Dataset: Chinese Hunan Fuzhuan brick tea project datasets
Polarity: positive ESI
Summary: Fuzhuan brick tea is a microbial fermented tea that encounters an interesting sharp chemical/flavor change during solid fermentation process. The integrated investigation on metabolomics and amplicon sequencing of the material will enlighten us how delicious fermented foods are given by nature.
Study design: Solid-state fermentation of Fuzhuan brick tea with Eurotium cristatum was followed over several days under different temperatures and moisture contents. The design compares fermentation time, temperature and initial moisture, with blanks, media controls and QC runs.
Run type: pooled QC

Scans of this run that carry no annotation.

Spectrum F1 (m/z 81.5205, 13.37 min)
strong (>30%): 56.9651
weak (<5%): 79.0178 74.9755

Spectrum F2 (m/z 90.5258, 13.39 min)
strong (>30%): 56.9651
medium (5-30%): 88.0231 88.0041 79.0180 70.0126

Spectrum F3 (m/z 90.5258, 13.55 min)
strong (>30%): 56.9652
medium (5-30%): 88.0235 88.0042 79.0179 70.0127

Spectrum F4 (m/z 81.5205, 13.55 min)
strong (>30%): 76.5153 67.5101 58.5049 56.9651

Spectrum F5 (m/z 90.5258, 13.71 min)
strong (>30%): 56.9651
medium (5-30%): 88.0232 88.0043 79.0179 70.0126

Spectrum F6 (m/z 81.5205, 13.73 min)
strong (>30%): 56.9651
medium (5-30%): 79.0179

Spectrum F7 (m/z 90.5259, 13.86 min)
strong (>30%): 56.9652
medium (5-30%): 88.0230 88.0043 79.0180
weak (<5%): 70.0129

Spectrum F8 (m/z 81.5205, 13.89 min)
strong (>30%): 56.9652
medium (5-30%): 79.0180

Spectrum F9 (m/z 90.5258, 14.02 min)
strong (>30%): 56.9651
medium (5-30%): 88.0233 88.0042 79.0180 70.0128
weak (<5%): 74.9754

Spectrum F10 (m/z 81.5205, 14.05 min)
strong (>30%): 56.9651
medium (5-30%): 79.0178

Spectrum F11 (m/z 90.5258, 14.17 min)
strong (>30%): 56.9652
medium (5-30%): 88.0232 88.0043 79.0180 70.0129

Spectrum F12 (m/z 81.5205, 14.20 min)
strong (>30%): 56.9652
medium (5-30%): 79.0179
weak (<5%): 74.9755

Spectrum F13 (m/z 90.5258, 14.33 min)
strong (>30%): 56.9651
medium (5-30%): 88.0232 88.0043 79.0179
weak (<5%): 70.0129

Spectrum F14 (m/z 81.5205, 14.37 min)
strong (>30%): 56.9651
medium (5-30%): 79.0178
weak (<5%): 74.9754

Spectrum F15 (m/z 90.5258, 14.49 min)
strong (>30%): 56.9651
medium (5-30%): 88.0232 88.0043 79.0179 70.0127

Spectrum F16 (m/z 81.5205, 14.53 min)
strong (>30%): 56.9651
medium (5-30%): 79.0178
weak (<5%): 74.9754

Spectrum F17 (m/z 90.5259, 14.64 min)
strong (>30%): 56.9652
medium (5-30%): 88.0232 88.0043 79.0180 70.0128
weak (<5%): 74.9755

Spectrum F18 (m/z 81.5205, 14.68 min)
strong (>30%): 56.9651
weak (<5%): 79.0180 74.9754

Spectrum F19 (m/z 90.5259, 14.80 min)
strong (>30%): 56.9652
medium (5-30%): 88.0234 88.0042 79.0180
weak (<5%): 70.0128

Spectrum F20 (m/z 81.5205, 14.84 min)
strong (>30%): 56.9651
weak (<5%): 79.0179 74.9755

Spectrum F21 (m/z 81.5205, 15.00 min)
strong (>30%): 56.9651
medium (5-30%): 79.0179
weak (<5%): 74.9754

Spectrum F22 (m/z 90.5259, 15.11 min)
strong (>30%): 56.9652
medium (5-30%): 88.0235 88.0044 79.0179 70.0128

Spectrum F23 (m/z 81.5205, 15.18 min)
strong (>30%): 67.5100 58.5049 56.9651
medium (5-30%): 76.5153

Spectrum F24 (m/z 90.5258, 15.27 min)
strong (>30%): 56.9651
medium (5-30%): 88.0231 88.0042 79.0179 70.0129

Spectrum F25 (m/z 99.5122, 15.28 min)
strong (>30%): 97.0096 88.0043
medium (5-30%): 78.9989
weak (<5%): 79.0181 59.0495 58.0654 56.9651

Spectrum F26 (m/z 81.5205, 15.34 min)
strong (>30%): 56.9651
medium (5-30%): 79.0179
weak (<5%): 74.9755

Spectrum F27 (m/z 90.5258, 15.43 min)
strong (>30%): 56.9651
medium (5-30%): 88.0233 88.0043 79.0180 70.0128

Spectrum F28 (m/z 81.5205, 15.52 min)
strong (>30%): 67.5101 58.5049 56.9652
medium (5-30%): 76.5152

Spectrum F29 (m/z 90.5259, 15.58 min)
strong (>30%): 56.9652
medium (5-30%): 88.0233 88.0044 79.0180
weak (<5%): 70.0125

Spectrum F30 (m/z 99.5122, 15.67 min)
strong (>30%): 97.0096 88.0043
medium (5-30%): 78.9989 58.0655 56.9651
weak (<5%): 92.9484 79.0179 70.0127 59.0495 57.9352

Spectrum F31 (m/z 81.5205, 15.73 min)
strong (>30%): 56.9652
medium (5-30%): 79.0180
weak (<5%): 74.9755

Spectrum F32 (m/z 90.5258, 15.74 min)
strong (>30%): 56.9651
medium (5-30%): 88.0231 88.0043 79.0179 70.0127

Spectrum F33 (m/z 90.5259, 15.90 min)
strong (>30%): 56.9651
medium (5-30%): 88.0232 88.0043 79.0180 70.0128
weak (<5%): 57.9352

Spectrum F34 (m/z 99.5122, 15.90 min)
strong (>30%): 97.0097 88.0043
medium (5-30%): 78.9990
weak (<5%): 79.0181 59.0496

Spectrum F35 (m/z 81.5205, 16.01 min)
strong (>30%): 56.9651
medium (5-30%): 79.0180
weak (<5%): 74.9754

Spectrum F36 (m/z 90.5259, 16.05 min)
strong (>30%): 88.0042 56.9651
medium (5-30%): 88.0233 79.0179 70.0127

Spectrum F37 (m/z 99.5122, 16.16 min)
strong (>30%): 97.0096 88.0043
medium (5-30%): 78.9991
weak (<5%): 57.9352

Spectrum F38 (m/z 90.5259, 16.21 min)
strong (>30%): 56.9651
medium (5-30%): 88.0231 88.0043 79.0180 70.0127

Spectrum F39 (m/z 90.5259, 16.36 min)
strong (>30%): 88.0043 56.9652
medium (5-30%): 79.0180 70.0128 57.9352

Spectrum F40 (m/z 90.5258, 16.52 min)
strong (>30%): 88.0043 56.9652
medium (5-30%): 88.0234 79.0180 57.9352
weak (<5%): 78.9991

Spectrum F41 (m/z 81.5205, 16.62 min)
strong (>30%): 67.5101 58.5049 56.9652
medium (5-30%): 76.5151
weak (<5%): 67.5398 60.3697 56.7547

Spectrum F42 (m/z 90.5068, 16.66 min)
strong (>30%): 88.0043 56.9651
medium (5-30%): 79.0178 57.9351
weak (<5%): 78.9994 62.0322 61.0288

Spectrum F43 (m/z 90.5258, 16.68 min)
strong (>30%): 88.0043 56.9651
medium (5-30%): 79.0180 57.9352
weak (<5%): 78.9990

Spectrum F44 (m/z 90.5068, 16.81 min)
strong (>30%): 88.0043 56.9651
medium (5-30%): 79.0179 78.9988 57.9351

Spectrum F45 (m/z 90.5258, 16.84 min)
strong (>30%): 88.0043 56.9651
medium (5-30%): 79.0180 78.9990 57.9352

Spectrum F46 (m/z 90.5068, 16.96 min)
strong (>30%): 88.0043 56.9652
medium (5-30%): 57.9351
weak (<5%): 79.0180 78.9989 70.0127 61.0286

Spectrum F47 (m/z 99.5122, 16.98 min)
strong (>30%): 97.0096 88.0043
medium (5-30%): 78.9988 57.9351
weak (<5%): 58.0655

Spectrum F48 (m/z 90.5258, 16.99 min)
strong (>30%): 88.0043 56.9651
medium (5-30%): 79.0180 57.9352
weak (<5%): 78.9989 70.0127

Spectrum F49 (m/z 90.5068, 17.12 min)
strong (>30%): 88.0042
medium (5-30%): 78.9991 57.9351 56.9651

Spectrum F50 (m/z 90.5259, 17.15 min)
strong (>30%): 88.0043
medium (5-30%): 79.0183 78.9988 57.9351 56.9651

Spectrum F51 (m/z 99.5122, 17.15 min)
strong (>30%): 97.0095 88.0043
medium (5-30%): 78.9988
weak (<5%): 83.0856 57.9353

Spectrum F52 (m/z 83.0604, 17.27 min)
strong (>30%): 83.0604 55.0546
weak (<5%): 71.5298 59.7702

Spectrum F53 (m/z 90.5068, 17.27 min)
strong (>30%): 88.0043
medium (5-30%): 78.9991 57.9351 56.9651

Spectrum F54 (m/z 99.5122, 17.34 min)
strong (>30%): 97.0096 88.0043
medium (5-30%): 78.9988 57.9352

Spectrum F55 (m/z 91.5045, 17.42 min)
strong (>30%): 89.0020
medium (5-30%): 79.9967 59.9305

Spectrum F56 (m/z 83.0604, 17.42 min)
strong (>30%): 83.0604 55.0546

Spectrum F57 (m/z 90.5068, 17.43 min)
strong (>30%): 88.0043
medium (5-30%): 78.9991 57.9351
weak (<5%): 74.9376 56.9652

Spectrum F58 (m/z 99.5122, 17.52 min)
strong (>30%): 97.0096 88.0043
medium (5-30%): 78.9992
weak (<5%): 59.0495 57.9351

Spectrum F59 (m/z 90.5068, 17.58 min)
strong (>30%): 88.0043
medium (5-30%): 78.9991 57.9351

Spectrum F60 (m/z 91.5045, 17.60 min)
strong (>30%): 89.0020
medium (5-30%): 79.9969 59.9305

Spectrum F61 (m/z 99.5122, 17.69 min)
strong (>30%): 97.0096 88.0043
medium (5-30%): 78.9992

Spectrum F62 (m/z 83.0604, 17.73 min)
strong (>30%): 83.0604 55.0546

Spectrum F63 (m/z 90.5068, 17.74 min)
strong (>30%): 88.0043
medium (5-30%): 78.9992 57.9351

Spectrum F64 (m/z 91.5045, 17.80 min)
strong (>30%): 89.0020
medium (5-30%): 59.9305

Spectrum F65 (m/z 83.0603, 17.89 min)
strong (>30%): 83.0604 55.0546
weak (<5%): 74.4936 67.7731

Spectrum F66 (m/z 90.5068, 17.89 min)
strong (>30%): 88.0043
medium (5-30%): 78.9990 57.9351
weak (<5%): 74.9378

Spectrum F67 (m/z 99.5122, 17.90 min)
strong (>30%): 97.0096 88.0042
medium (5-30%): 78.9992 57.9352

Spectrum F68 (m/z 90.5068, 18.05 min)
strong (>30%): 88.0043
medium (5-30%): 78.9991 57.9351
weak (<5%): 74.9380

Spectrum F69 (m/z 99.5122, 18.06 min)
strong (>30%): 97.0096 88.0043
medium (5-30%): 78.9991 57.9352

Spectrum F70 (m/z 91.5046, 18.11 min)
strong (>30%): 89.0020
medium (5-30%): 81.5968 79.9965 77.6502 59.9305 56.3344 51.5551
weak (<5%): 65.7342

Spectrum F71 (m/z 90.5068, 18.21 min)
strong (>30%): 88.0043
medium (5-30%): 78.9991 57.9352
weak (<5%): 69.9936

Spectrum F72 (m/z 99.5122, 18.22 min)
strong (>30%): 97.0096 88.0043
medium (5-30%): 78.9991 59.0495 57.9351

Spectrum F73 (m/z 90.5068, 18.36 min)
strong (>30%): 88.0043
medium (5-30%): 78.9992 57.9352
weak (<5%): 84.9460 74.9380 55.0421

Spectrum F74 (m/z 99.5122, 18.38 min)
strong (>30%): 97.0096 88.0043
medium (5-30%): 78.9993 59.0495
weak (<5%): 83.0858 81.0698 57.9351

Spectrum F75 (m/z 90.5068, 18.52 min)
strong (>30%): 88.0042
medium (5-30%): 78.9990 57.9352

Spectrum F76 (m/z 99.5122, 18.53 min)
strong (>30%): 97.0096 88.0043
medium (5-30%): 59.0495
weak (<5%): 83.0854 78.9987 58.0655

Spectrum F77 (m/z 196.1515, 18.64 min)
strong (>30%): 173.1357 91.0574
medium (5-30%): 155.1256 145.1048 107.0525 105.0733 89.0416 81.0700 73.0468 61.0107

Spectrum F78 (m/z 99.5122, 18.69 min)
strong (>30%): 97.0096 88.0043
medium (5-30%): 83.0857 78.9992
weak (<5%): 59.0496 57.9352

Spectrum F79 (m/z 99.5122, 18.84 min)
strong (>30%): 97.0096 88.0043
medium (5-30%): 83.0856 78.9991
weak (<5%): 57.0450

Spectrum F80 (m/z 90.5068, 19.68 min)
strong (>30%): 88.0043
medium (5-30%): 78.9991 57.9352

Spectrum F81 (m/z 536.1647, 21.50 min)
strong (>30%): 299.0615 167.0553
medium (5-30%): 415.0364 359.0281 344.9760 281.0504 239.0947 223.0632 149.0448 91.0574

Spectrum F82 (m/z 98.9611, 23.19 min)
strong (>30%): 97.0095 88.0043 57.9351
medium (5-30%): 78.9991
weak (<5%): 74.9378

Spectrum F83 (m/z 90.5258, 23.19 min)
strong (>30%): 88.0043
medium (5-30%): 84.9460 78.9992 57.9352 56.9652
weak (<5%): 74.9379

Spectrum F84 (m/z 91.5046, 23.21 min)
strong (>30%): 89.0020
medium (5-30%): 86.9413 79.9967 76.9333 59.9306

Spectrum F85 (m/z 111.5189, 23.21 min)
strong (>30%): 89.0020 88.0043
medium (5-30%): 98.0074 97.0096 79.9967 78.9990

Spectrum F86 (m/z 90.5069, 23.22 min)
strong (>30%): 88.0043
medium (5-30%): 84.9459 78.9990 57.9351 56.9651
weak (<5%): 74.9377

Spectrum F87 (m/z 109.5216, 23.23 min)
strong (>30%): 87.0041 77.9988
medium (5-30%): 74.9977 65.9924
weak (<5%): 96.0092

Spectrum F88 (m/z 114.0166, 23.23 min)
strong (>30%): 91.0011 81.9959
medium (5-30%): 100.0060 72.9372 71.0292
weak (<5%): 72.9903 62.0241

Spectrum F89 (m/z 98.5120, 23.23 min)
strong (>30%): 87.0041 77.9988 57.9351
medium (5-30%): 96.0094 90.9478 72.9373

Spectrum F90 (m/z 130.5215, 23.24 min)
strong (>30%): 87.0041
medium (5-30%): 126.9721 113.9637 96.0093 85.0069 77.9988 76.0015
weak (<5%): 97.0153 68.9933 67.9350

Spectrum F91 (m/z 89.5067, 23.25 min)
strong (>30%): 87.0041 77.9988
medium (5-30%): 72.9372 61.0287
weak (<5%): 55.9347

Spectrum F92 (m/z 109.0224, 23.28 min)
strong (>30%): 86.0064 77.0012
medium (5-30%): 74.9979 65.9926
weak (<5%): 95.0119 67.9351

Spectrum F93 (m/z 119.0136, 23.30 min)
strong (>30%): 91.0543 85.0069
medium (5-30%): 94.0124 89.0023 85.9455 76.0017 67.9351 59.9306
weak (<5%): 95.9441 51.9404

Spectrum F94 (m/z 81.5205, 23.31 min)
strong (>30%): 56.9652
weak (<5%): 79.0181

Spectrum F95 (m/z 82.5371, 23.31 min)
strong (>30%): 71.0292 62.0241 59.5214
medium (5-30%): 73.1379 68.5265 50.5162
weak (<5%): 60.0463

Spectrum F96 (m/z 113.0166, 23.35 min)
strong (>30%): 99.0060 90.0008
medium (5-30%): 80.9953 71.9403

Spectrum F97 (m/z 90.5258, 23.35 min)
strong (>30%): 88.0043 56.9651
medium (5-30%): 84.9459 79.0179 78.9993 57.9352
weak (<5%): 70.0128

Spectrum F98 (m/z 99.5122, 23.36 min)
strong (>30%): 88.0043
medium (5-30%): 97.0095 78.9989
weak (<5%): 57.9351

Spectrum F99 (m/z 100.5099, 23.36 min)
strong (>30%): 98.0073 89.0020 59.0607
medium (5-30%): 79.9965
weak (<5%): 60.0447 59.9304

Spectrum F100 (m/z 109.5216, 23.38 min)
strong (>30%): 87.0041 77.9988
weak (<5%): 68.9934
